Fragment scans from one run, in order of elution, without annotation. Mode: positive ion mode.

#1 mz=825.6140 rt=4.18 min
**trace (<10%)** 789.547 822.949
**minor (10-30%)** 185.076 767.537
**dominant (>70%)** 184.073 807.567

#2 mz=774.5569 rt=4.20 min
**trace (<10%)** 740.536 615.509 633.503 615.468 740.494 756.481 414.269
**minor (10-30%)** 756.549 184.074
**dominant (>70%)** 774.557

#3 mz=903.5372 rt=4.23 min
**trace (<10%)** 768.303 768.272 844.485 808.330 767.282
**dominant (>70%)** 886.366

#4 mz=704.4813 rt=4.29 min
**trace (<10%)** 367.310 391.290 360.335 185.076 687.490 645.362 644.430 686.568
**major (30-70%)** 184.070
**dominant (>70%)** 704.481

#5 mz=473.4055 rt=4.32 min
**trace (<10%)** 59.063 377.269 88.115
**major (30-70%)** 473.399
**dominant (>70%)** 413.268

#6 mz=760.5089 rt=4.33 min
**trace (<10%)** 619.481 724.484 341.301 642.421
**minor (10-30%)** 601.482 262.253
**major (30-70%)** 742.511 184.073
**dominant (>70%)** 760.510 680.546

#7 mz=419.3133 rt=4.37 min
**minor (10-30%)** 359.025 85.103 291.171 275.162 363.155 89.112
**major (30-70%)** 410.773 127.149
**dominant (>70%)** 149.023 184.074

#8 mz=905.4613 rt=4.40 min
**trace (<10%)** 818.570 521.208 599.495 887.564 902.601 722.495 367.190
**major (30-70%)** 503.183
**dominant (>70%)** 905.461

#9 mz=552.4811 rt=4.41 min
**trace (<10%)** 184.072 177.109 283.179 88.115 133.089 89.060 221.145 71.091
**major (30-70%)** 535.459
**dominant (>70%)** 552.475

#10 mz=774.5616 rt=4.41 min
**trace (<10%)** 633.501
**minor (10-30%)** 184.073
**dominant (>70%)** 756.550 774.558

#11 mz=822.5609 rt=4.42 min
**minor (10-30%)** 184.073
**major (30-70%)** 804.551
**dominant (>70%)** 822.556

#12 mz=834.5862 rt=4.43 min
**trace (<10%)** 816.574 800.586 775.487 678.466 651.485 649.511 668.389 675.517
**minor (10-30%)** 184.073
**dominant (>70%)** 834.581

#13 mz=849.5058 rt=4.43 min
**trace (<10%)** 831.575 184.073 791.564 293.222 666.507 311.234 521.275
**minor (10-30%)** 831.495
**dominant (>70%)** 849.506 385.272

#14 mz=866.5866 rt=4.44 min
**trace (<10%)** 385.270 849.498 831.502 849.528 807.507 832.555 808.585
**minor (10-30%)** 848.575 184.072
**dominant (>70%)** 866.580

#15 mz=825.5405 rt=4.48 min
**trace (<10%)** 822.940 687.481 647.447 640.489
**minor (10-30%)** 185.075 789.535
**major (30-70%)** 666.507
**dominant (>70%)** 807.560 184.073

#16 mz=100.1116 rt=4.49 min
**trace (<10%)** 55.080 53.046 58.034 54.893
**dominant (>70%)** 55.057 100.115 83.088

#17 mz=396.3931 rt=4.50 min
**trace (<10%)** 321.319 379.303
**minor (10-30%)** 338.340
**dominant (>70%)** 59.063 396.395

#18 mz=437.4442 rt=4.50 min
**trace (<10%)** 149.024 167.035 420.322 150.026 376.281
**minor (10-30%)** 377.291 392.283 83.088
**major (30-70%)** 437.445
**dominant (>70%)** 100.114

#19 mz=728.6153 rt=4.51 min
**trace (<10%)** 728.617 261.149 113.132
**minor (10-30%)** 167.034 279.160
**major (30-70%)** 149.023
**dominant (>70%)** 391.285

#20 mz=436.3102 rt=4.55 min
**trace (<10%)** 419.312 261.149 184.072 419.376
**minor (10-30%)** 167.035 279.156 374.273
**major (30-70%)** 376.291
**dominant (>70%)** 391.283 149.024

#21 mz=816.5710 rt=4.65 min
**trace (<10%)** 782.571 675.516 757.477 657.511 641.501 519.404 780.546
**minor (10-30%)** 184.073 798.555
**dominant (>70%)** 816.568

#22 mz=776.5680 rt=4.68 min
**trace (<10%)** 635.509 635.464 617.507 742.572 733.432 495.405 385.273
**minor (10-30%)** 758.566 184.074
**dominant (>70%)** 776.561

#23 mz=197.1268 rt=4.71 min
**trace (<10%)** 85.036 169.101 112.074
**minor (10-30%)** 112.048 95.063 155.982 137.902
**dominant (>70%)** 155.083 113.036

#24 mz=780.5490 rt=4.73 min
**trace (<10%)** 538.525
**minor (10-30%)** 762.506 520.506 700.574 264.268 502.496 621.487
**major (30-70%)** 184.072 639.494
**dominant (>70%)** 682.560

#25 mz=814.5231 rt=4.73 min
**trace (<10%)** 631.473 655.484 797.521 682.548
**minor (10-30%)** 631.507 779.509
**major (30-70%)** 755.497 780.550
**dominant (>70%)** 184.073 796.541

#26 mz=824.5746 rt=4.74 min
**trace (<10%)** 790.569 778.537 788.547 665.512 464.353 482.361 683.517
**minor (10-30%)** 806.565 184.073
**dominant (>70%)** 824.576

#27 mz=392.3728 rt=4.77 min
**trace (<10%)** 280.163 168.037 279.159 71.087 57.073 121.029 262.150
**minor (10-30%)** 167.033
**major (30-70%)** 150.027
**dominant (>70%)** 149.024

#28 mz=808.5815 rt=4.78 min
**trace (<10%)** 623.497
**minor (10-30%)** 184.073
**major (30-70%)** 790.571
**dominant (>70%)** 808.577

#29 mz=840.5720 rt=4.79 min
**trace (<10%)** 806.560 804.535 837.875 780.524 804.565 699.519 782.538
**minor (10-30%)** 822.557 184.072
**dominant (>70%)** 840.566

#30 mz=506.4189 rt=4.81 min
**trace (<10%)** 116.107 443.390 100.114 81.072 88.079 488.393
**minor (10-30%)** 471.218
**major (30-70%)** 433.388
**dominant (>70%)** 506.422 88.113

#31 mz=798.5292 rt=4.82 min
**trace (<10%)** 639.500 701.576 279.160
**minor (10-30%)** 657.506 683.561 781.535 149.023
**major (30-70%)** 391.285 184.074
**dominant (>70%)** 780.550

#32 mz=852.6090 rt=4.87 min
**trace (<10%)** 575.501 693.580 793.470 667.527 669.481 835.525 794.587
**minor (10-30%)** 834.598 184.074
**dominant (>70%)** 852.599

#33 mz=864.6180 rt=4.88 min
**trace (<10%)** 805.493 846.571 681.503 829.525 363.293 811.517 387.285 847.539
**minor (10-30%)** 184.073
**dominant (>70%)** 806.566

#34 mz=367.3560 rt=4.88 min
**major (30-70%)** 88.114 238.153 202.050 280.211 279.095 201.041 83.087 308.169
**dominant (>70%)** 280.093 349.343

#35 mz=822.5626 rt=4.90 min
**trace (<10%)** 763.477 819.941
**minor (10-30%)** 184.073
**major (30-70%)** 804.549
**dominant (>70%)** 822.557

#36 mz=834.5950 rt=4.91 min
**trace (<10%)** 651.476 776.560 775.501 492.482 775.422 775.455
**minor (10-30%)** 816.577 184.073 649.517
**dominant (>70%)** 834.588

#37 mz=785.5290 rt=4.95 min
**trace (<10%)** 600.503 644.521 598.490 185.075 599.487 644.467 599.512
**minor (10-30%)** 184.071 767.566
**dominant (>70%)** 785.530

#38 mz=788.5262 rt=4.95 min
**trace (<10%)** 771.521 184.073 647.501 770.499 770.544 337.269 399.256
**major (30-70%)** 788.522
**dominant (>70%)** 599.499

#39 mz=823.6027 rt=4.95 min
**trace (<10%)** 185.077 623.494 806.527 735.475 640.500
**major (30-70%)** 184.073
**dominant (>70%)** 805.553

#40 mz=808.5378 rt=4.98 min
**major (30-70%)** 623.502 184.073
**dominant (>70%)** 790.572

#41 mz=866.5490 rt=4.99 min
**trace (<10%)** 806.557 807.489 832.589 580.325
**minor (10-30%)** 341.305
**major (30-70%)** 184.073 790.573 848.577
**dominant (>70%)** 627.533 808.578

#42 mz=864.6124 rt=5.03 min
**trace (<10%)** 846.563 365.305 847.545 385.269 587.496
**minor (10-30%)** 184.073 804.550
**dominant (>70%)** 806.565

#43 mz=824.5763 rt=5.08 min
**trace (<10%)** 790.568 658.439 788.550 482.357 821.936 464.347 125.000
**minor (10-30%)** 184.073 806.564
**dominant (>70%)** 824.573

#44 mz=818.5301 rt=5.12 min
**trace (<10%)** 782.567 730.498 508.302 385.274 490.290
**major (30-70%)** 184.073 784.581
**dominant (>70%)** 623.501 800.577

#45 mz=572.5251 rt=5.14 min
**trace (<10%)** 264.279 554.540 300.287 265.247 537.434
**minor (10-30%)** 536.501 282.276 537.470
**major (30-70%)** 554.510
**dominant (>70%)** 572.526

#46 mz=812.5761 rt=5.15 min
**trace (<10%)** 671.560 184.073 627.524 600.504 313.273
**minor (10-30%)** 795.514
**dominant (>70%)** 623.501

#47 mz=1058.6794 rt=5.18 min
**trace (<10%)** 734.571 536.501 282.278
**minor (10-30%)** 554.514 896.623
**dominant (>70%)** 1058.674 572.522

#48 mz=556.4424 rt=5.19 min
**trace (<10%)** 133.088 177.112 89.062 327.193 539.335 283.174
**minor (10-30%)** 371.226 539.426 538.521
**dominant (>70%)** 556.437

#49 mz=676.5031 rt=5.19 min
**trace (<10%)** 658.534 125.000
**minor (10-30%)** 185.076
**dominant (>70%)** 184.073

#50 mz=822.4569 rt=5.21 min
**trace (<10%)** 496.337 819.935
**minor (10-30%)** 735.425 822.455
**dominant (>70%)** 184.073 804.551

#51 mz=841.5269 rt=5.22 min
**trace (<10%)** 781.550
**minor (10-30%)** 564.504 185.075 783.552 599.496 824.562 805.557
**major (30-70%)** 807.566
**dominant (>70%)** 823.560 184.073

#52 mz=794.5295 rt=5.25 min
**trace (<10%)** 736.568 508.299 468.345 653.519 185.074 361.272
**minor (10-30%)** 313.273 776.562
**major (30-70%)** 184.073
**dominant (>70%)** 599.500

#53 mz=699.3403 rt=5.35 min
**trace (<10%)** 537.513
**minor (10-30%)** 262.254 263.257 518.488 501.497
**major (30-70%)** 519.492
**dominant (>70%)** 681.549 184.073

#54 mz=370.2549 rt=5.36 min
**trace (<10%)** 222.020 118.922 136.931 355.257 239.142 310.178
**minor (10-30%)** 162.947 361.251 262.252
**dominant (>70%)** 370.256

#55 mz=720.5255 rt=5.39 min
**trace (<10%)** 518.493 500.482 690.992 680.433 185.077 691.498 461.788 280.264
**minor (10-30%)** 184.074
**dominant (>70%)** 720.531

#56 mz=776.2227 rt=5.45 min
**minor (10-30%)** 429.089 445.119 281.052 341.018 741.190 503.108
**major (30-70%)** 184.073 355.069 371.103
**dominant (>70%)** 776.231

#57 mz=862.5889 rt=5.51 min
**trace (<10%)** 845.546 520.504 682.557 264.269 677.546
**minor (10-30%)** 585.521 184.073 844.608
**major (30-70%)** 862.585
**dominant (>70%)** 804.549

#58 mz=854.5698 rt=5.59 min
**trace (<10%)** 837.545 591.389 851.827
**minor (10-30%)** 577.518 184.074
**dominant (>70%)** 854.566

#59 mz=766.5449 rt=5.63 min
**trace (<10%)** 749.528 184.074 625.512
**minor (10-30%)** 623.499
**major (30-70%)** 766.541
**dominant (>70%)** 577.517

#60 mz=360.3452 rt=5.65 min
**trace (<10%)** 259.129 225.268 174.976 127.045 121.088
**minor (10-30%)** 300.295 343.100 343.156 105.036
**dominant (>70%)** 163.078

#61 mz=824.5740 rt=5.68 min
**trace (<10%)** 806.566 790.570 625.518 629.541 683.493 651.540 788.546
**minor (10-30%)** 184.074 639.529
**dominant (>70%)** 824.572

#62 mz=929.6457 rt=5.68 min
**minor (10-30%)** 651.533 912.563
**dominant (>70%)** 652.535

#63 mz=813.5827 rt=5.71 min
**trace (<10%)** 341.305 342.308
**minor (10-30%)** 672.503 184.073 627.532
**dominant (>70%)** 628.535

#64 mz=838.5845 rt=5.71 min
**trace (<10%)** 780.550 184.073 697.505
**minor (10-30%)** 652.536 651.532
**dominant (>70%)** 653.538

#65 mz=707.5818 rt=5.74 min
**trace (<10%)** 186.078 187.081 703.575 705.321 689.562 188.085 125.004
**minor (10-30%)** 184.074 185.077
**dominant (>70%)** 707.580

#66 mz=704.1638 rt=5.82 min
**trace (<10%)** 125.000 702.328 86.098 685.560
**minor (10-30%)** 686.565
**major (30-70%)** 185.075
**dominant (>70%)** 184.073

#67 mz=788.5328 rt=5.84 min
**trace (<10%)** 184.072
**dominant (>70%)** 603.531 788.527 647.499

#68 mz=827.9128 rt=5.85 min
**trace (<10%)** 769.569 810.575
**minor (10-30%)** 809.608 810.560 341.305 809.545
**major (30-70%)** 628.540 809.581
**dominant (>70%)** 627.532 184.073

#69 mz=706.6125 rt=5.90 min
**trace (<10%)** 125.000 688.572 187.081 704.313
**minor (10-30%)** 185.076 186.077
**dominant (>70%)** 184.073

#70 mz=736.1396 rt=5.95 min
**trace (<10%)** 186.089
**minor (10-30%)** 185.074
**dominant (>70%)** 184.072

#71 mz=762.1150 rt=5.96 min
**trace (<10%)** 577.522 703.565 620.474 719.426 599.484 760.106
**minor (10-30%)** 704.579 184.073
**dominant (>70%)** 621.483

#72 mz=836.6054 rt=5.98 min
**trace (<10%)** 818.599 776.450 627.537 806.561 341.305 185.078
**minor (10-30%)** 184.072
**major (30-70%)** 651.531
**dominant (>70%)** 836.602

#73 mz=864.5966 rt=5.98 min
**trace (<10%)** 540.536
**minor (10-30%)** 184.073
**dominant (>70%)** 806.566 864.592

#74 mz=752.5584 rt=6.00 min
**trace (<10%)** 609.523 611.499 735.530 385.274 313.273 579.521 309.281
**minor (10-30%)** 184.074 597.488
**dominant (>70%)** 752.553

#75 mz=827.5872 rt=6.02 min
**trace (<10%)** 740.551 642.552 652.523 806.568 654.538 599.513
**minor (10-30%)** 628.540 627.528 184.073
**dominant (>70%)** 827.578

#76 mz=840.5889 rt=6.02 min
**trace (<10%)** 655.551 654.552 806.568
**minor (10-30%)** 782.565 184.073
**dominant (>70%)** 840.587

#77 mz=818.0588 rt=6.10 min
**trace (<10%)** 645.482 770.477 808.575 646.484
**minor (10-30%)** 185.077 818.057 769.476
**major (30-70%)** 807.571 806.565
**dominant (>70%)** 184.073

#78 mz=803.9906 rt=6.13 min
**trace (<10%)** 628.530 621.505 185.081 621.483 801.572 630.539
**major (30-70%)** 184.073 784.574
**dominant (>70%)** 783.569 782.567

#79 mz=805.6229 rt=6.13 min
**trace (<10%)** 622.496 745.475 385.269 478.331 782.544 803.973 496.337
**minor (10-30%)** 782.572 185.077
**dominant (>70%)** 184.074

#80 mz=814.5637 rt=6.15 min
**trace (<10%)** 673.515
**minor (10-30%)** 184.073
**major (30-70%)** 806.566
**dominant (>70%)** 814.564 629.548

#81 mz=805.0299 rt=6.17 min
**trace (<10%)** 622.483
**minor (10-30%)** 784.576 782.566 783.572 621.478 745.482 785.573 746.477
**major (30-70%)** 805.022
**dominant (>70%)** 184.073

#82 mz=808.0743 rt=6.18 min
**trace (<10%)** 125.000 186.078 805.987 804.989 86.098
**minor (10-30%)** 185.076
**dominant (>70%)** 184.073

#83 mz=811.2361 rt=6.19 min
**trace (<10%)** 782.566 806.568 626.518 187.080 808.990
**minor (10-30%)** 186.077
**major (30-70%)** 185.077
**dominant (>70%)** 184.073

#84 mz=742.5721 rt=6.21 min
**trace (<10%)** 600.502 599.502 314.278 313.273 315.279
**minor (10-30%)** 184.072
**major (30-70%)** 601.506
**dominant (>70%)** 742.561

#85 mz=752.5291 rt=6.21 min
**trace (<10%)** 327.289 579.533 325.273
**minor (10-30%)** 184.073 580.538
**major (30-70%)** 611.501
**dominant (>70%)** 752.540

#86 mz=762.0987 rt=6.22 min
**trace (<10%)** 621.480 187.082 760.141 125.001 577.511
**major (30-70%)** 185.076 186.078
**dominant (>70%)** 184.073

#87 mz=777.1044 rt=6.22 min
**trace (<10%)** 592.547 758.617 651.545 185.074
**minor (10-30%)** 759.565 604.561
**major (30-70%)** 635.502 184.073
**dominant (>70%)** 758.568 636.497

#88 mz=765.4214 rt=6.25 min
**trace (<10%)** 622.514 313.274
**minor (10-30%)** 623.502
**dominant (>70%)** 624.505

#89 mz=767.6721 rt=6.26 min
**trace (<10%)** 185.076 760.576
**minor (10-30%)** 184.074 624.505 625.508 759.570 758.566
**dominant (>70%)** 626.513

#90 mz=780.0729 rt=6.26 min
**trace (<10%)** 625.500 125.000 186.079
**minor (10-30%)** 758.569 760.575 721.475 185.077 597.482
**major (30-70%)** 759.565
**dominant (>70%)** 184.074

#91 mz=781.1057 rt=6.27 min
**trace (<10%)** 761.596
**minor (10-30%)** 598.481 758.564 185.077 722.468 721.485 722.491 597.483 186.080
**dominant (>70%)** 184.073

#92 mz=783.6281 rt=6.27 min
**trace (<10%)** 125.001 86.098 497.345
**minor (10-30%)** 781.070
**major (30-70%)** 185.076
**dominant (>70%)** 184.073

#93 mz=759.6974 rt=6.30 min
**trace (<10%)** 184.858 184.963 86.099 497.343 496.338 576.504
**minor (10-30%)** 757.148 125.001
**major (30-70%)** 185.076
**dominant (>70%)** 184.074

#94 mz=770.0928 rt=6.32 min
**minor (10-30%)** 600.498 623.502 581.545 721.484 599.498
**major (30-70%)** 627.531 601.508
**dominant (>70%)** 184.074 758.564 759.568

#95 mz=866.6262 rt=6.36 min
**trace (<10%)** 681.579 783.568
**minor (10-30%)** 808.581 184.074
**dominant (>70%)** 866.623

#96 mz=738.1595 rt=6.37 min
**minor (10-30%)** 599.495 600.500 576.513 185.080 623.496 597.513
**major (30-70%)** 597.484 695.449 716.530
**dominant (>70%)** 184.073

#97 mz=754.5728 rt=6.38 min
**trace (<10%)** 613.517 313.273 526.290 309.280 125.000
**minor (10-30%)** 599.502 184.073
**dominant (>70%)** 754.566

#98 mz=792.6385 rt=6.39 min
**trace (<10%)** 650.520 482.360 184.858 184.963 649.516 185.169
**minor (10-30%)** 790.059 125.000
**major (30-70%)** 651.523
**dominant (>70%)** 184.073

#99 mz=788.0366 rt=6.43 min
**trace (<10%)** 647.497 603.530 125.000 187.080 785.094 605.487 599.491
**minor (10-30%)** 186.078
**major (30-70%)** 185.077
**dominant (>70%)** 184.073

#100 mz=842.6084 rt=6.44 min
**trace (<10%)** 657.567 659.492 759.573 701.544 783.497 741.518 656.576
**minor (10-30%)** 784.586 184.074
**dominant (>70%)** 842.597

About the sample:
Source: Mus musculus
Genotype: db/m
Material: kidney
Enos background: +/+
Health: control
Dataset: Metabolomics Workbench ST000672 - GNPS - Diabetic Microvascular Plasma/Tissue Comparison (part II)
